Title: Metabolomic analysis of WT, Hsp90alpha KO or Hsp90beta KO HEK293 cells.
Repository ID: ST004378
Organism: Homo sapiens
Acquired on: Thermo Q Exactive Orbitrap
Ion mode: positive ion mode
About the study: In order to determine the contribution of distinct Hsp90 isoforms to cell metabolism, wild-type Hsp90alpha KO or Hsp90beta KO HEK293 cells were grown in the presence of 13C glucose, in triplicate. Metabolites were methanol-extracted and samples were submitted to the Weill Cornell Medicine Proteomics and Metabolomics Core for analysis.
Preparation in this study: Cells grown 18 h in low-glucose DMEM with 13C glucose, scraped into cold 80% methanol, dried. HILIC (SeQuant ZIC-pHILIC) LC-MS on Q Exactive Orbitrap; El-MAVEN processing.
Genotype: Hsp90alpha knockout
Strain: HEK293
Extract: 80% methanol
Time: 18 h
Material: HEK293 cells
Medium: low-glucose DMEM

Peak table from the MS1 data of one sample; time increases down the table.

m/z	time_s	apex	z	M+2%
188.094	491	3.6e4	-	-
90.036	491	2.8e4	-	-
289.076	492	1.6e5	-	-
404.140	492	1.2e5	1	-
87.378	492	1.2e5	-	-
118.082	492	1.1e5	-	-
219.097	492	1.0e5	-	-
664.210	492	9.4e4	-	-
283.059	492	6.0e4	-	-
308.109	492	4.7e4	-	-
267.095	492	4.1e4	-	-
406.145	492	3.9e4	-	-
549.147	494	2.0e5	1	-
527.165	494	1.3e5	1	-
241.079	494	1.2e5	-	-
158.092	494	1.2e5	-	-
146.165	494	1.1e5	-	-
400.139	494	7.6e4	-	-
700.172	494	6.9e4	-	-
189.097	494	6.9e4	-	-
533.170	494	6.0e4	-	-
346.068	494	4.5e4	-	-
384.161	494	4.3e4	-	-
161.621	494	4.1e4	-	-
172.133	494	3.6e4	-	-
435.127	494	3.4e4	-	-
286.033	494	3.3e4	-	-
118.071	494	3.0e4	-	-
325.038	495	3.0e5	-	-
326.102	495	1.6e5	1	-
434.084	495	1.5e5	1	-
569.131	495	7.5e4	1	57
440.101	495	6.3e4	-	-
151.086	495	4.1e4	-	-
694.154	495	3.6e4	-	-
412.102	496	2.1e5	1	-
396.124	496	1.1e5	1	-
116.106	496	6.8e4	-	-
453.129	496	4.2e4	-	-
529.181	496	4.1e4	-	-
547.149	496	2.8e4	-	-
414.118	497	1.1e5	-	-
563.127	497	7.3e4	-	-
418.106	497	5.3e4	-	-
288.203	497	4.4e4	-	-
304.150	497	4.3e4	-	-
102.131	497	3.6e4	-	-
605.092	497	3.1e4	-	-
314.237	497	3.1e4	-	-
130.050	498	4.0e5	1	-
215.040	498	2.0e5	-	-
103.086	498	1.6e5	-	-
229.154	498	1.5e5	1	-
357.060	498	8.5e4	1	-
585.108	498	7.7e4	-	-
239.106	498	7.1e4	-	-
171.076	498	6.9e4	-	-
382.109	498	6.7e4	-	-
599.087	498	6.5e4	-	-
189.987	498	5.5e4	-	-
621.069	498	4.5e4	-	-
541.144	498	4.4e4	-	-
131.081	498	4.3e4	-	-
577.107	498	4.2e4	-	-
555.123	498	3.3e4	-	-
398.140	498	3.3e4	-	-
470.045	498	3.0e4	-	-
343.080	498	2.9e4	-	-
338.065	500	3.2e5	1	-
269.044	500	2.7e5	1	-
360.047	500	1.8e5	1	-
448.063	500	1.8e5	1	-
426.081	500	1.7e5	1	-
310.070	500	1.1e5	-	-
253.067	500	1.1e5	-	-
115.087	500	1.1e5	-	-
341.082	500	6.7e4	-	-
467.108	500	4.9e4	-	-
291.076	500	4.9e4	-	-
432.086	500	4.6e4	-	-
476.062	500	4.5e4	-	-
326.041	500	4.0e4	-	-
319.021	500	3.9e4	-	-
261.087	500	3.5e4	-	-
398.087	500	3.4e4	-	-
294.093	501	9.0e4	-	-
262.128	501	7.2e4	-	-
344.070	501	5.5e4	-	-
329.065	501	3.0e4	-	-
430.112	502	6.0e4	-	-
237.087	502	2.9e4	-	-
286.159	503	2.8e5	-	-
190.107	503	1.3e5	-	-
143.081	503	8.7e4	-	-
356.076	503	7.6e4	-	-
444.092	503	6.8e4	-	-
466.074	503	6.4e4	-	-
452.095	503	6.0e4	-	-
428.114	503	3.6e4	-	-
315.049	503	3.5e4	-	-
280.139	505	2.4e5	1	-
343.048	505	8.8e4	-	-
268.148	505	7.3e4	-	-
337.031	505	6.1e4	-	-
321.054	505	5.3e4	-	-
148.060	505	3.2e4	-	-
494.073	505	3.1e4	-	-
189.123	506	2.3e5	-	-
454.080	506	5.1e4	-	-
488.056	506	3.9e4	-	-
146.081	507	1.2e5	-	-
334.093	507	9.7e4	-	-
168.123	507	4.1e4	-	-
260.197	507	3.2e4	-	-
310.176	507	3.0e4	-	-
142.948	508	9.7e4	-	-
291.026	508	5.5e4	-	-
385.101	508	5.2e4	-	-
197.053	508	4.9e4	-	-
191.130	508	3.8e4	-	-
213.112	508	3.6e4	-	-
105.074	508	3.4e4	-	-
318.131	510	1.6e5	-	-
340.113	510	1.3e5	-	-
312.111	510	1.2e5	-	-
211.105	510	9.3e4	-	-
162.098	510	6.7e4	-	-
258.991	510	6.4e4	-	-
233.063	510	4.4e4	-	-
185.165	510	3.6e4	-	-
311.982	510	3.2e4	-	-
148.993	510	3.0e4	-	-
262.981	510	2.9e4	-	-
202.144	510	2.9e4	-	-
277.001	510	2.9e4	-	-
163.109	511	2.7e5	-	-
500.094	511	3.8e4	-	-
251.185	511	2.9e4	-	-
191.102	511	2.8e4	-	-
226.012	512	8.1e4	-	-
556.218	512	4.4e4	-	-
329.159	512	3.5e4	-	-
146.111	513	6.5e4	-	-
128.953	513	5.0e4	-	-
354.076	513	4.1e4	-	-
211.144	513	4.0e4	-	-
274.187	513	3.6e4	-	-
190.090	513	3.4e4	-	-
343.233	515	2.8e5	-	-
222.196	515	8.9e4	-	-
349.070	515	7.5e4	-	-
142.134	515	5.5e4	-	-
172.060	515	5.3e4	-	-
123.092	515	3.9e4	-	-
221.113	515	3.8e4	-	-
377.069	516	1.1e5	-	-
371.052	516	8.5e4	-	-
233.051	516	7.2e4	-	-
162.126	516	5.8e4	-	-
266.109	516	5.6e4	-	-
125.107	516	5.5e4	-	-
173.128	516	5.3e4	-	-
540.087	516	5.2e4	-	-
168.099	516	4.8e4	-	-
574.107	516	4.2e4	-	-
87.044	516	3.8e4	-	-
513.156	516	3.7e4	-	-
180.978	516	3.7e4	-	-
551.115	516	3.3e4	-	-
109.076	516	3.2e4	-	-
304.248	516	3.1e4	-	-
149.060	516	3.0e4	-	-
162.106	517	2.7e5	-	-
105.104	517	1.1e5	-	-
529.134	517	9.2e4	-	-
390.097	517	9.0e4	-	-
552.126	517	8.9e4	-	-
279.038	517	7.6e4	-	-
320.065	517	7.4e4	-	-
182.066	517	4.0e4	-	-
145.133	517	3.9e4	-	-
162.089	517	3.8e4	-	-
536.148	517	3.5e4	-	-
135.101	517	3.0e4	-	-
334.937	517	2.8e4	-	-
189.087	518	3.7e5	-	-
144.048	518	3.2e5	-	-
122.071	518	2.1e5	1	-
305.098	518	1.5e5	1	-
530.144	518	1.3e5	1	-
185.021	518	7.5e4	-	-
603.147	518	6.4e4	-	-
227.042	518	5.6e4	-	-
373.321	518	4.6e4	-	-
496.123	518	4.4e4	-	-
428.164	518	4.2e4	-	-
236.113	518	4.0e4	-	-
270.144	518	3.5e4	-	-
156.138	518	3.4e4	-	-
242.018	518	3.2e4	-	-
